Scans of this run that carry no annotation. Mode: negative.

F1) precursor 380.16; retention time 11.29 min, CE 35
146.08; 55
147.07; 3
218.03; 5
218.96; 8
290.10; 13
302.12; 12
308.07; 68
309.12; 10
310.72; 4
332.94; 4
334.91; 6
336.98; 3
362.04; 100
363.10; 18

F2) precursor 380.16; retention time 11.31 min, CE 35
146.02; 56
147.06; 4
200.04; 3
218.06; 6
219.00; 6
290.06; 15
291.08; 4
302.06; 12
308.14; 67
309.20; 8
332.96; 6
334.99; 8
362.04; 100
363.17; 18

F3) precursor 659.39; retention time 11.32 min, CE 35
599.32; 100
600.36; 36
613.00; 2
613.75; 2

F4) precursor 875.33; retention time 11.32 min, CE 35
625.82; 4
668.14; 10
709.97; 23
727.79; 100
828.69; 77

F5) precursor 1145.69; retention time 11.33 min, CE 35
525.69; 10
668.57; 12
857.54; 19
919.31; 11
1022.88; 7
1041.14; 100
1041.74; 7
1079.65; 8
1081.17; 14
1092.11; 8
1098.12; 29
1098.97; 27
1115.58; 12
1121.04; 15

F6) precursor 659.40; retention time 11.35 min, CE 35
589.86; 2
599.29; 100
600.39; 42
611.75; 3
612.75; 2
613.36; 3

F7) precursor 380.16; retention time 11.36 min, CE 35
146.05; 61
200.13; 5
218.80; 11
265.04; 7
290.15; 18
302.09; 12
308.09; 81
309.07; 11
322.70; 6
332.90; 7
334.89; 13
336.94; 8
362.00; 100
363.06; 26

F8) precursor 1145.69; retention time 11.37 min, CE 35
460.77; 5
811.49; 10
857.50; 4
883.72; 5
906.30; 3
923.54; 3
965.11; 5
1020.98; 4
1022.61; 3
1041.29; 100
1075.37; 2
1081.44; 10
1098.15; 20
1099.10; 32

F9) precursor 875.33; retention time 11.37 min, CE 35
625.69; 5
668.26; 9
709.99; 22
727.80; 100
728.89; 3
828.10; 10
828.75; 77

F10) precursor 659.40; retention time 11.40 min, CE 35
599.30; 100
600.42; 32
613.07; 3

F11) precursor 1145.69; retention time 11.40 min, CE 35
802.89; 15
834.44; 18
857.50; 26
1040.70; 100
1041.43; 92
1065.98; 26
1081.02; 28
1081.65; 30
1086.78; 31
1089.86; 18
1098.52; 79
1099.18; 18
1099.82; 16
1101.02; 18

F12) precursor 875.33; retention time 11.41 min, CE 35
524.92; 2
625.71; 6
668.19; 9
710.00; 23
727.82; 100
728.69; 3
827.93; 8
828.78; 77

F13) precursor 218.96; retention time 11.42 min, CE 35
160.87; 100
161.87; 5
173.00; 4
174.91; 3

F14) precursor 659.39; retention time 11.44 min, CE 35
599.31; 100
600.33; 36
611.84; 3
612.86; 3

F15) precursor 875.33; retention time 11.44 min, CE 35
625.83; 3
668.19; 11
709.45; 2
710.07; 21
727.00; 7
727.83; 100
810.31; 2
828.05; 7
828.72; 77

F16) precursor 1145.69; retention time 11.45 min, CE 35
710.02; 10
756.78; 12
927.48; 7
985.95; 7
1041.15; 100
1046.42; 9
1053.24; 5
1074.33; 10
1093.07; 7
1097.90; 19
1098.66; 65
1099.59; 10
1108.43; 8
1126.02; 17

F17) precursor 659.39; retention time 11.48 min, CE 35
599.30; 100
600.39; 34
612.81; 3
613.70; 2

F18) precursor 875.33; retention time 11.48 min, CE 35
625.81; 4
668.06; 14
710.01; 24
727.83; 100
828.25; 19
828.91; 83

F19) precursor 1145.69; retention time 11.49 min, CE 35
871.33; 11
894.12; 13
994.68; 11
1022.73; 6
1041.26; 100
1053.29; 6
1055.72; 7
1062.22; 6
1063.89; 7
1081.23; 55
1097.58; 8
1098.97; 80
1113.40; 12
1125.47; 7

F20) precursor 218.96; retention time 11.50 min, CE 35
160.89; 100
161.99; 6
172.85; 4
175.01; 4

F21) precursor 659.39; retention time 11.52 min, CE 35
599.33; 100
600.39; 33
612.59; 2
613.23; 2

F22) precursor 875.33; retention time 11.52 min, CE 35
625.65; 5
668.18; 9
710.03; 24
727.81; 100
728.90; 2
828.14; 15
828.79; 74

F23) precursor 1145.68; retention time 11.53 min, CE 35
393.00; 3
524.97; 6
668.23; 9
857.43; 5
1026.76; 6
1040.73; 11
1041.34; 84
1042.14; 8
1081.31; 27
1086.77; 8
1096.15; 7
1098.85; 100
1099.87; 4

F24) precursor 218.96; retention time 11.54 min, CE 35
160.86; 100
161.93; 7
172.80; 3
174.95; 4

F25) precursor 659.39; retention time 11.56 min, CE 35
599.27; 100
600.31; 34
612.84; 3

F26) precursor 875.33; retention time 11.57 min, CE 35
625.85; 6
668.12; 11
710.00; 22
727.81; 100
828.14; 12
828.89; 79

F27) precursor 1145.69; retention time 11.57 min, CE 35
669.16; 8
782.41; 6
797.65; 4
820.19; 6
847.53; 5
857.45; 6
937.38; 7
1011.83; 5
1041.24; 100
1081.44; 11
1097.57; 22
1099.27; 30
1121.23; 4
1128.27; 10

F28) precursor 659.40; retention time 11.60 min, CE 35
599.35; 100
600.36; 32
612.47; 3
613.12; 2

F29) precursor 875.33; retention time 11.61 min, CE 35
625.79; 4
668.23; 10
710.03; 22
727.78; 100
828.09; 14
828.81; 80

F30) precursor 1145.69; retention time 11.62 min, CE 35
668.12; 5
741.20; 4
829.06; 7
857.63; 6
924.24; 4
1041.24; 100
1053.70; 4
1081.50; 39
1097.59; 6
1099.04; 16
1101.05; 4
1117.85; 10
1123.98; 6
1127.18; 6

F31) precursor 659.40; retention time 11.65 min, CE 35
599.30; 100
600.33; 33
612.96; 3

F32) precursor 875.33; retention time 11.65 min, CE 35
625.71; 4
668.03; 8
710.04; 21
727.82; 100
728.92; 2
828.03; 8
828.87; 71

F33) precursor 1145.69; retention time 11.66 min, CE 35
631.13; 4
711.33; 4
874.29; 3
989.67; 4
1024.90; 6
1041.20; 100
1043.36; 4
1077.96; 4
1081.39; 12
1098.66; 24
1099.31; 4
1121.56; 3
1125.43; 3
1129.05; 6

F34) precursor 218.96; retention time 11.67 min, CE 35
160.89; 100
161.85; 6
173.00; 3
175.00; 3

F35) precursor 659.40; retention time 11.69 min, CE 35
599.34; 100
600.32; 35
611.96; 3
613.08; 3

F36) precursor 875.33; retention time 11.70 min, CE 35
625.91; 4
668.11; 8
709.97; 27
727.80; 100
828.69; 81

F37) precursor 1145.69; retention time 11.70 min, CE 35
748.49; 5
856.89; 5
857.53; 8
888.35; 4
935.54; 4
981.03; 5
995.29; 4
1031.39; 6
1041.20; 100
1054.42; 3
1081.44; 14
1098.85; 24
1101.29; 6
1126.75; 4

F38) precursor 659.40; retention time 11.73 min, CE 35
599.34; 100
600.42; 35
611.65; 3
612.57; 2
613.47; 3

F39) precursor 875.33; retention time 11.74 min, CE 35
625.82; 5
668.18; 10
709.97; 27
727.76; 100
810.78; 2
828.67; 91

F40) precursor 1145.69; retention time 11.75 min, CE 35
524.62; 7
529.73; 11
911.75; 7
931.48; 6
1007.81; 7
1024.58; 10
1041.20; 100
1051.86; 6
1065.99; 20
1081.12; 61
1098.13; 41
1098.98; 54
1116.21; 13
1125.60; 11

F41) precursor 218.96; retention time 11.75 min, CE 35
160.87; 100
161.86; 6
172.94; 3
174.79; 4

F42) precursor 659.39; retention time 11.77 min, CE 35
589.83; 2
599.28; 100
600.25; 35
612.05; 2
612.91; 3
613.82; 2

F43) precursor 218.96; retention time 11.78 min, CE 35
160.90; 100
161.88; 7
173.03; 3
174.99; 3

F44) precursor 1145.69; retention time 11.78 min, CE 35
836.14; 10
920.56; 12
957.38; 10
961.02; 10
979.93; 18
1034.37; 14
1041.01; 100
1041.72; 9
1051.62; 8
1074.78; 10
1081.34; 19
1085.56; 8
1098.45; 42
1099.22; 8

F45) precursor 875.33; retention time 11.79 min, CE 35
625.79; 4
668.10; 11
709.95; 23
711.09; 2
727.84; 100
828.68; 83

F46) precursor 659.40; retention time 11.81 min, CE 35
565.80; 2
589.96; 4
599.28; 100
600.28; 40
611.85; 4
612.98; 5

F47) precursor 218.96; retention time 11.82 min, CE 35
160.83; 100
161.81; 7
174.83; 6

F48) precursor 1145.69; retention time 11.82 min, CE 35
530.05; 7
857.54; 4
916.86; 4
936.63; 7
977.89; 7
978.89; 14
979.88; 6
1041.12; 100
1041.88; 4
1081.38; 16
1097.49; 13
1098.77; 17
1108.72; 4
1126.43; 6

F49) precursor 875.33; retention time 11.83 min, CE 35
625.70; 4
667.98; 10
710.03; 25
727.79; 100
828.72; 84

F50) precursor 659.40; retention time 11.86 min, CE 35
589.94; 3
599.31; 100
600.27; 38
611.70; 4
612.87; 5
613.79; 3

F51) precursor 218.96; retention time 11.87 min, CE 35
160.94; 100
161.91; 6
174.99; 4

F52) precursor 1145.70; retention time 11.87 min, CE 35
857.47; 10
958.90; 11
978.19; 24
979.68; 11
981.02; 13
1041.16; 100
1060.23; 11
1081.68; 35
1096.88; 27
1098.05; 23
1098.89; 25
1099.83; 16
1108.74; 8
1125.84; 12

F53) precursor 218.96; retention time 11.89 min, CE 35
160.82; 100
161.82; 5
172.94; 2
174.91; 4

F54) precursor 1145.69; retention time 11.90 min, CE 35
532.17; 11
847.82; 9
957.16; 17
978.83; 32
981.46; 9
1041.29; 100
1050.60; 11
1062.02; 17
1081.60; 11
1096.36; 9
1097.84; 16
1098.85; 47
1099.88; 25
1126.41; 13

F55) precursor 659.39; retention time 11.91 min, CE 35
589.95; 6
599.33; 100
600.30; 34
611.77; 4
612.89; 4
613.79; 3

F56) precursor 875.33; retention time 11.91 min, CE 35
625.84; 4
668.15; 7
708.81; 2
710.07; 23
727.86; 100
728.90; 2
826.94; 2
828.67; 94
829.70; 4

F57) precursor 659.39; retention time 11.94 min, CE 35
590.09; 4
599.33; 100
600.28; 34
611.66; 3
612.78; 5
613.82; 4

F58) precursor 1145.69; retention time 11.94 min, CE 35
921.04; 13
955.75; 10
964.90; 11
978.05; 18
979.26; 15
980.93; 27
1041.31; 100
1051.50; 15
1081.52; 23
1097.45; 22
1098.13; 13
1098.91; 37
1099.78; 18
1125.13; 17

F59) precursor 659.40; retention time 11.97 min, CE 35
590.02; 2
599.32; 100
600.41; 36
611.70; 4
612.77; 5

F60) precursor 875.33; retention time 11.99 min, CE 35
625.61; 3
668.16; 10
710.08; 22
727.79; 100
828.08; 8
828.74; 75
829.78; 3

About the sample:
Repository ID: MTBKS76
